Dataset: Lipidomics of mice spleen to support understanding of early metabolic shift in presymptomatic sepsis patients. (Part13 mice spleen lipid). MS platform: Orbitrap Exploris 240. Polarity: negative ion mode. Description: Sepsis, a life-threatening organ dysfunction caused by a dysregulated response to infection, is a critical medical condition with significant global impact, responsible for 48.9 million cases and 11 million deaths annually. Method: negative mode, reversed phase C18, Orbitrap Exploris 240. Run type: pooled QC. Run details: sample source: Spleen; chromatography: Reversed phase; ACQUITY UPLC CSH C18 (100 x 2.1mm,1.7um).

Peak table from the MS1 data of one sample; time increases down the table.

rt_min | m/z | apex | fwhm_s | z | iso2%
4.41 | 913.013 | 3.3e5 | 7 | - | -
4.41 | 857.129 | 2.9e5 | 4 | 1 | -
4.41 | 783.111 | 2.8e5 | 4 | - | -
4.41 | 919.165 | 2.8e5 | 5 | 1 | -
4.42 | 888.011 | 1.5e6 | 12 | 1 | 47
4.42 | 203.087 | 1.0e6 | 8 | - | -
4.42 | 855.032 | 7.4e5 | 12 | - | -
4.42 | 1487.285 | 6.6e5 | 3 | 1 | -
4.42 | 744.227 | 6.4e5 | 5 | - | -
4.42 | 744.209 | 5.9e5 | 4 | - | -
4.42 | 879.193 | 4.8e5 | 4 | 1 | 66
4.42 | 869.009 | 4.3e5 | 7 | - | -
4.42 | 1398.233 | 4.1e5 | 3 | 1 | 88
4.42 | 815.141 | 3.4e5 | 5 | 1 | 60
4.42 | 879.040 | 3.4e5 | 7 | - | -
4.42 | 929.054 | 3.2e5 | 10 | - | -
4.42 | 203.074 | 3.1e5 | 10 | - | -
4.42 | 849.045 | 2.8e5 | 5 | - | -
4.42 | 599.060 | 2.8e5 | 6 | - | -
4.43 | 797.126 | 2.8e6 | 10 | 1 | 95
4.43 | 717.104 | 2.2e6 | 10 | 1 | 51
4.43 | 653.087 | 1.4e6 | 5 | 1 | 40
4.43 | 824.146 | 1.4e6 | 10 | 1 | 59
4.43 | 886.013 | 1.2e6 | 12 | 1 | -
4.43 | 801.134 | 1.1e6 | 13 | 1 | -
4.43 | 1338.267 | 8.3e5 | 3 | 1 | 96
4.43 | 761.147 | 7.7e5 | 6 | 1 | 57
4.43 | 719.148 | 7.3e5 | 9 | - | -
4.43 | 1337.267 | 6.1e5 | 4 | - | -
4.43 | 581.049 | 5.6e5 | 5 | 1 | 37
4.43 | 721.146 | 5.1e5 | 9 | 1 | -
4.43 | 744.069 | 5.0e5 | 6 | - | -
4.43 | 1248.216 | 4.7e5 | 3 | 1 | 81
4.43 | 821.121 | 4.3e5 | 6 | 1 | 64
4.43 | 820.133 | 3.6e5 | 8 | - | -
4.44 | 297.047 | 2.3e6 | 7 | 1 | 13
4.44 | 371.066 | 1.4e6 | 7 | 1 | 12
4.44 | 521.082 | 7.8e5 | 8 | - | -
4.44 | 373.045 | 7.8e5 | 6 | 1 | -
4.44 | 720.149 | 5.5e5 | 8 | - | -
4.44 | 299.027 | 5.3e5 | 7 | - | -
4.44 | 447.064 | 5.0e5 | 7 | 1 | -
4.44 | 522.082 | 4.8e5 | 5 | - | -
4.44 | 827.001 | 3.6e5 | 5 | - | -
4.44 | 611.132 | 3.4e5 | 3 | - | -
4.44 | 873.046 | 3.3e5 | 10 | 1 | 62
4.44 | 297.153 | 3.2e5 | 10 | - | -
4.44 | 339.200 | 3.1e5 | 24 | - | -
4.44 | 928.051 | 3.1e5 | 4 | - | -
4.45 | 567.088 | 6.0e5 | 4 | 1 | 26
4.45 | 769.148 | 4.0e5 | 7 | - | -
4.45 | 595.099 | 3.7e5 | 5 | 1 | -
4.45 | 856.032 | 3.4e5 | 11 | - | -
4.45 | 372.901 | 2.8e5 | 29 | - | -
4.46 | 639.127 | 2.4e6 | 5 | 1 | 40
4.46 | 784.050 | 2.0e6 | 6 | 1 | 52
4.46 | 1025.161 | 1.3e6 | 4 | 1 | 104
4.46 | 594.123 | 1.2e6 | 5 | 1 | -
4.46 | 1116.212 | 1.0e6 | 4 | 1 | 62
4.46 | 1115.211 | 8.8e5 | 4 | - | -
4.46 | 683.135 | 8.4e5 | 5 | 1 | 36
4.46 | 739.051 | 4.3e5 | 3 | 1 | 42
4.46 | 834.036 | 4.2e5 | 5 | - | -
4.46 | 935.112 | 3.1e5 | 8 | 1 | 79
4.46 | 523.080 | 3.1e5 | 6 | - | -
4.47 | 593.122 | 1.9e6 | 5 | - | -
4.47 | 815.973 | 6.6e5 | 5 | 1 | 46
4.47 | 722.050 | 5.6e5 | 5 | 1 | 59
4.47 | 780.045 | 4.5e5 | 7 | 1 | 61
4.47 | 835.034 | 3.7e5 | 5 | 1 | -
4.47 | 729.024 | 2.7e5 | 6 | - | -
4.48 | 953.122 | 2.9e6 | 5 | 1 | 84
4.48 | 654.302 | 2.1e6 | 5 | 1 | -
4.48 | 727.102 | 1.8e6 | 6 | 1 | 53
4.48 | 755.961 | 1.6e6 | 10 | 1 | 54
4.48 | 753.964 | 1.2e6 | 9 | 1 | -
4.48 | 788.076 | 1.0e6 | 6 | 1 | 76
4.48 | 824.004 | 8.5e5 | 6 | 1 | 76
4.48 | 813.974 | 5.7e5 | 6 | 1 | -
4.48 | 1332.172 | 3.7e5 | 5 | 1 | -
4.48 | 772.025 | 3.3e5 | 5 | 1 | -
4.48 | 761.996 | 3.2e5 | 11 | 1 | -
4.48 | 865.066 | 3.0e5 | 12 | - | -
4.48 | 731.177 | 2.8e5 | 17 | - | -
4.50 | 695.130 | 7.7e5 | 5 | 1 | 39
4.50 | 714.054 | 3.8e5 | 7 | 1 | 59
4.51 | 799.141 | 2.0e6 | 6 | - | -
4.51 | 564.344 | 1.7e6 | 5 | 1 | 9
4.51 | 346.177 | 3.6e5 | 5 | 1 | -
4.51 | 704.026 | 3.3e5 | 7 | 1 | 102
4.58 | 519.103 | 2.2e6 | 7 | 1 | 29
4.58 | 789.144 | 1.7e6 | 4 | 1 | 60
4.58 | 715.125 | 4.5e5 | 5 | - | -
4.58 | 645.130 | 3.5e5 | 7 | 1 | 70
4.58 | 843.517 | 3.3e5 | 5 | 1 | -
4.58 | 609.154 | 2.9e5 | 5 | 1 | 49
4.59 | 877.125 | 2.9e5 | 5 | 1 | 76
4.60 | 669.120 | 1.7e6 | 7 | 1 | 32
4.60 | 579.070 | 1.3e6 | 13 | - | -
4.60 | 795.147 | 5.8e5 | 7 | 1 | 72
4.60 | 581.068 | 5.6e5 | 12 | - | -
4.60 | 759.169 | 2.7e5 | 7 | 1 | -
4.62 | 744.047 | 9.5e5 | 8 | 1 | 70
4.62 | 734.018 | 5.6e5 | 7 | 1 | 100
4.62 | 754.076 | 4.0e5 | 7 | - | -
4.62 | 884.034 | 3.1e5 | 5 | 1 | -
4.64 | 725.121 | 8.0e5 | 9 | 1 | 41
4.65 | 848.058 | 2.7e6 | 7 | 1 | 86
4.65 | 858.087 | 2.0e6 | 6 | 1 | 58
4.65 | 829.134 | 1.7e6 | 7 | 1 | 58
4.65 | 580.071 | 7.0e5 | 18 | - | -
4.65 | 215.868 | 3.0e5 | 13 | - | -
4.65 | 822.166 | 2.9e5 | 7 | - | -
4.66 | 256.955 | 3.3e5 | 14 | - | -
4.67 | 219.845 | 5.8e5 | 13 | - | -
4.67 | 210.950 | 4.2e5 | 14 | - | -
4.68 | 206.973 | 1.5e6 | 14 | 1 | -
4.68 | 869.533 | 5.2e5 | 5 | 1 | 19
4.68 | 221.842 | 3.8e5 | 13 | - | -
4.68 | 205.840 | 3.8e5 | 13 | - | -
4.68 | 207.837 | 3.6e5 | 13 | - | -
4.70 | 695.130 | 7.6e5 | 3 | 1 | 36
4.70 | 714.055 | 4.6e5 | 2 | 1 | 64
4.70 | 704.026 | 4.3e5 | 3 | 1 | 92
4.70 | 881.518 | 2.9e5 | 4 | 1 | -
4.71 | 907.060 | 3.4e5 | 3 | - | -
4.71 | 891.085 | 3.4e5 | 3 | - | -
4.72 | 877.159 | 2.0e6 | 12 | 1 | -
4.72 | 743.138 | 1.7e6 | 4 | - | -
4.72 | 744.139 | 1.4e6 | 4 | 1 | 31
4.72 | 897.082 | 6.0e5 | 3 | - | -
4.72 | 905.114 | 5.7e5 | 3 | - | -
4.73 | 732.067 | 2.4e6 | 5 | 1 | -
4.73 | 671.096 | 1.4e6 | 5 | - | -
4.73 | 672.098 | 1.1e6 | 7 | - | -
4.73 | 791.144 | 7.8e5 | 3 | 1 | -
4.74 | 731.066 | 2.9e6 | 5 | - | -
4.75 | 804.119 | 2.3e6 | 6 | - | -
4.75 | 203.074 | 1.3e6 | 5 | - | -
4.75 | 783.188 | 1.1e6 | 6 | - | -
4.75 | 822.116 | 1.1e6 | 4 | - | -
4.75 | 823.185 | 8.4e5 | 9 | 1 | -
4.75 | 944.065 | 5.9e5 | 12 | - | -
4.75 | 840.172 | 5.0e5 | 7 | - | -
4.77 | 805.294 | 2.0e6 | 5 | - | -
4.77 | 243.053 | 1.7e6 | 5 | - | -
4.77 | 507.121 | 1.1e6 | 7 | - | -
4.77 | 888.051 | 1.0e6 | 14 | 1 | -
4.77 | 847.205 | 9.6e5 | 5 | 1 | -
4.77 | 919.032 | 7.3e5 | 7 | - | -
4.77 | 201.052 | 7.2e5 | 5 | - | -
4.77 | 317.072 | 6.8e5 | 6 | - | -
4.77 | 227.495 | 6.2e5 | 5 | - | -
4.77 | 505.123 | 5.9e5 | 7 | - | -
4.77 | 886.114 | 5.1e5 | 9 | - | -
4.77 | 864.190 | 4.2e5 | 5 | - | -
4.77 | 201.047 | 3.7e5 | 7 | - | -
4.78 | 820.186 | 2.9e6 | 8 | 1 | 57
4.78 | 828.196 | 2.2e6 | 5 | - | -
4.78 | 821.115 | 1.2e6 | 5 | - | -
4.78 | 837.175 | 1.1e6 | 7 | 1 | 79
4.78 | 920.030 | 1.0e6 | 16 | 1 | 102
4.78 | 200.802 | 1.0e6 | 5 | - | -
4.78 | 784.188 | 9.7e5 | 5 | - | -
4.78 | 785.186 | 8.1e5 | 7 | - | -
4.78 | 227.022 | 7.4e5 | 6 | - | -
4.78 | 201.302 | 7.0e5 | 5 | - | -
4.78 | 502.858 | 6.6e5 | 6 | - | -
4.78 | 888.119 | 5.4e5 | 7 | - | -
4.78 | 391.092 | 4.8e5 | 7 | - | -
4.78 | 440.888 | 4.2e5 | 36 | - | -
4.78 | 836.177 | 4.0e5 | 7 | - | -
4.79 | 805.117 | 1.8e6 | 5 | - | -
4.79 | 904.112 | 1.6e6 | 13 | - | -
4.79 | 909.077 | 1.4e6 | 4 | 1 | 63
4.79 | 581.140 | 1.3e6 | 7 | 1 | 50
4.79 | 857.115 | 1.2e6 | 4 | 1 | -
4.79 | 201.071 | 9.5e5 | 6 | - | -
4.79 | 200.797 | 6.4e5 | 6 | - | -
4.79 | 923.141 | 6.0e5 | 9 | 1 | -
4.79 | 872.186 | 5.5e5 | 9 | - | -
4.80 | 918.032 | 9.1e5 | 10 | - | -
4.81 | 669.120 | 8.6e5 | 5 | 1 | -
4.81 | 953.120 | 7.1e5 | 7 | 1 | 68
4.83 | 759.152 | 9.8e5 | 4 | 1 | -
4.83 | 373.045 | 3.5e5 | 3 | - | -
4.83 | 880.059 | 2.9e5 | 5 | - | -
4.84 | 654.302 | 1.4e6 | 5 | 1 | -
4.84 | 713.145 | 8.9e5 | 5 | 1 | -
4.84 | 952.095 | 2.8e5 | 5 | - | -
4.85 | 902.114 | 2.0e6 | 13 | 1 | -
4.85 | 893.155 | 1.7e6 | 5 | 1 | 70
4.85 | 939.160 | 6.4e5 | 4 | 1 | 91
4.85 | 942.068 | 6.1e5 | 14 | - | -
4.85 | 715.124 | 3.9e5 | 6 | - | -
4.85 | 716.124 | 3.7e5 | 6 | - | -
4.88 | 819.517 | 1.6e6 | 7 | 1 | 17
4.88 | 898.080 | 3.2e5 | 5 | - | -
4.89 | 695.129 | 6.9e5 | 4 | 1 | 52
4.89 | 714.054 | 2.9e5 | 3 | - | -
